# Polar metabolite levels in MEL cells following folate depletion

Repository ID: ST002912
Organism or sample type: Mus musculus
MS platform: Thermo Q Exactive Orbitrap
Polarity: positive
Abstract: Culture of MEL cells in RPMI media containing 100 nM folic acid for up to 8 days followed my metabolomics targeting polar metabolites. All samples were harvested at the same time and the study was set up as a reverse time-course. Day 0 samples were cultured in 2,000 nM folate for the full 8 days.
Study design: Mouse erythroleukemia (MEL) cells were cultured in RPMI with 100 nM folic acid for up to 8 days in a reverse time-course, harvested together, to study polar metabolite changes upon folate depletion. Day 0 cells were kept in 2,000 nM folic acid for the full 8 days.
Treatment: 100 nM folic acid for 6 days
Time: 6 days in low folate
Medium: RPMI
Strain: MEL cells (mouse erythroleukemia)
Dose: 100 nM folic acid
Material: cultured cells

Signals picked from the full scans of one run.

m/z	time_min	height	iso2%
182.165	5.94	1.1e6	-
116.071	5.94	1.1e6	-
210.196	5.94	9.1e5	-
234.097	5.94	8.6e5	-
167.154	5.94	8.4e5	-
74.096	5.97	2.0e6	-
130.050	5.99	2.0e6	-
132.102	6.02	2.9e7	-
86.096	6.02	6.3e6	-
113.107	6.09	2.0e6	-
150.058	6.14	3.7e6	-
156.072	6.14	2.6e6	-
115.123	6.26	1.5e6	-
192.050	6.26	1.1e6	-
205.097	6.40	4.7e6	-
188.071	6.40	2.3e6	-
216.134	6.40	1.1e6	-
150.058	6.42	1.5e7	4
156.072	6.42	1.3e7	-
138.049	6.42	2.4e6	-
133.032	6.45	1.2e6	-
282.119	6.50	8.2e5	-
204.087	6.59	5.7e6	1
222.097	6.59	4.6e6	2
244.079	6.59	1.9e6	-
186.076	6.59	1.8e6	-
267.155	6.64	5.8e6	-
246.094	6.66	9.1e5	-
224.113	6.71	5.0e6	-
152.057	6.88	3.6e6	-
74.096	7.03	3.5e6	-
115.123	7.03	2.5e6	-
184.181	7.03	2.1e6	-
159.149	7.03	1.5e6	-
158.165	7.03	1.0e6	-
158.154	7.03	9.3e5	-
140.002	7.07	8.9e5	-
165.051	7.15	2.4e6	13
181.028	7.15	9.6e5	-
124.024	7.15	9.3e5	-
219.097	7.15	7.4e5	-
72.081	7.18	8.4e5	-
205.118	7.22	2.2e6	-
189.087	7.26	3.9e6	-
352.123	7.26	3.8e6	2
187.108	7.26	3.0e6	-
139.050	7.26	2.6e6	-
130.050	7.26	1.9e6	-
190.107	7.26	1.4e6	-
244.081	7.26	1.4e6	-
70.065	7.26	1.4e6	-
205.082	7.26	8.1e5	-
118.086	7.30	1.7e7	-
124.100	7.30	8.9e6	-
77.091	7.30	1.2e6	-
165.066	7.30	1.0e6	-
244.094	7.34	2.4e6	-
166.072	7.34	1.8e6	-
175.071	7.34	1.6e6	-
240.109	7.34	1.5e6	-
152.047	7.34	1.4e6	-
210.196	7.34	9.9e5	-
241.117	7.34	8.4e5	-
158.045	7.34	7.3e5	-
116.075	7.37	1.8e6	-
70.065	7.41	8.6e6	-
116.075	7.41	2.7e6	-
117.068	7.41	1.6e6	-
116.071	7.45	4.7e8	1
122.084	7.45	5.9e7	-
117.074	7.45	3.0e7	-
231.134	7.45	2.2e6	-
121.081	7.45	1.9e6	-
337.160	7.45	1.3e6	-
786.163	7.45	8.0e5	-
241.154	7.49	6.3e6	-
117.068	7.49	1.8e6	-
75.076	7.49	1.2e6	-
116.037	7.49	1.1e6	-
217.118	7.49	7.3e5	-
113.107	7.53	2.8e6	-
116.076	7.53	2.0e6	-
116.077	7.53	1.2e6	-
165.055	7.64	4.1e6	-
182.081	7.68	3.0e7	1
192.108	7.68	1.7e7	-
122.081	7.68	3.9e6	-
136.076	7.68	2.7e6	-
229.154	7.68	2.0e6	-
174.085	7.68	2.0e6	-
145.100	7.68	1.6e6	-
188.101	7.68	1.1e6	-
191.105	7.68	1.1e6	-
123.044	7.68	8.4e5	-
206.102	7.72	3.5e6	-
117.074	7.72	1.9e6	-
146.081	7.76	1.5e6	-
162.112	7.91	1.0e7	1
810.132	7.95	1.4e6	9
170.129	8.03	8.5e5	-
264.107	8.06	4.1e6	1
252.108	8.06	1.0e6	-
173.092	8.18	4.3e6	-
171.113	8.18	1.8e6	-
244.129	8.18	8.6e5	-
144.982	8.18	8.6e5	-
166.053	8.22	1.7e6	5
279.118	8.32	6.4e6	2
213.016	8.37	9.5e5	-
344.091	8.39	1.3e6	5
247.057	8.41	7.3e6	1
269.039	8.41	7.8e5	-
254.069	8.49	6.4e6	4
383.399	8.57	1.0e6	3
237.108	8.60	6.4e6	1
74.096	8.60	2.7e6	-
212.095	8.64	1.8e7	1
238.092	8.64	3.1e6	-
255.118	8.64	2.6e6	2
253.103	8.64	1.5e6	-
265.103	8.64	1.3e6	-
225.072	8.68	1.6e6	-
208.045	8.68	9.6e5	-
190.035	8.68	9.2e5	-
148.060	8.68	7.7e5	-
198.097	8.72	1.2e7	-
174.040	8.72	1.1e7	1
210.061	8.72	9.5e6	2
192.050	8.72	8.4e6	1
713.066	8.72	5.6e6	-
711.069	8.72	4.7e6	-
715.063	8.72	4.3e6	66
180.087	8.72	3.0e6	-
709.072	8.72	2.5e6	-
209.077	8.72	2.0e6	-
274.092	8.72	1.9e6	-
302.071	8.72	1.8e6	4
146.045	8.72	1.4e6	-
330.102	8.72	9.9e5	-
179.041	8.72	8.1e5	-
340.047	8.74	1.4e6	-
285.047	8.74	7.8e5	-
203.053	8.76	3.8e6	-
276.191	8.76	3.5e6	-
74.096	8.76	2.8e6	-
226.128	8.76	2.1e6	-
232.043	8.76	2.0e6	-
338.341	8.76	1.9e6	-
338.050	8.76	1.8e6	-
336.053	8.76	1.0e6	-
719.057	8.76	1.0e6	-
446.053	8.76	8.9e5	-
214.091	8.76	8.8e5	-
130.050	8.76	8.2e5	-
349.117	8.77	1.6e6	-
156.077	8.79	2.1e7	-
440.060	8.79	4.2e6	9
550.133	8.79	1.4e6	-
439.064	8.79	1.1e6	-
549.136	8.79	9.0e5	-
448.049	8.79	7.2e5	-
446.159	8.81	8.1e6	5
445.162	8.81	1.8e6	-
458.122	8.81	1.1e6	-
165.088	8.83	1.1e7	-
336.087	8.83	7.2e6	3
385.153	8.83	1.1e6	-
441.162	8.85	1.4e7	4
120.065	8.87	2.0e7	-
125.076	8.87	2.7e6	-
102.055	8.87	1.9e6	-
269.094	8.87	1.6e6	-
397.646	8.87	1.3e6	-
257.973	8.87	1.3e6	-
74.060	8.87	1.2e6	-
258.216	8.87	9.4e5	-
132.065	8.91	5.5e7	-
362.083	8.91	2.7e7	2
262.102	8.91	1.4e7	-
258.098	8.91	9.9e6	-
258.124	8.91	7.6e6	-
361.087	8.91	5.9e6	-
258.128	8.91	3.7e6	-
125.000	8.91	3.2e6	-
258.000	8.91	2.4e6	-
281.095	8.91	1.9e6	-
258.224	8.91	1.6e6	-
258.248	8.91	1.4e6	-
305.083	8.91	1.2e6	-
98.984	8.91	1.2e6	-
627.172	8.91	9.6e5	-
666.131	8.91	8.9e5	-
522.202	8.91	7.6e5	-
284.106	8.92	1.5e7	-
261.604	8.92	3.6e6	-
90.055	8.94	7.2e6	-
259.107	8.94	4.1e6	-
283.109	8.94	3.6e6	43
132.077	8.94	2.5e6	-
184.073	8.94	2.1e6	-
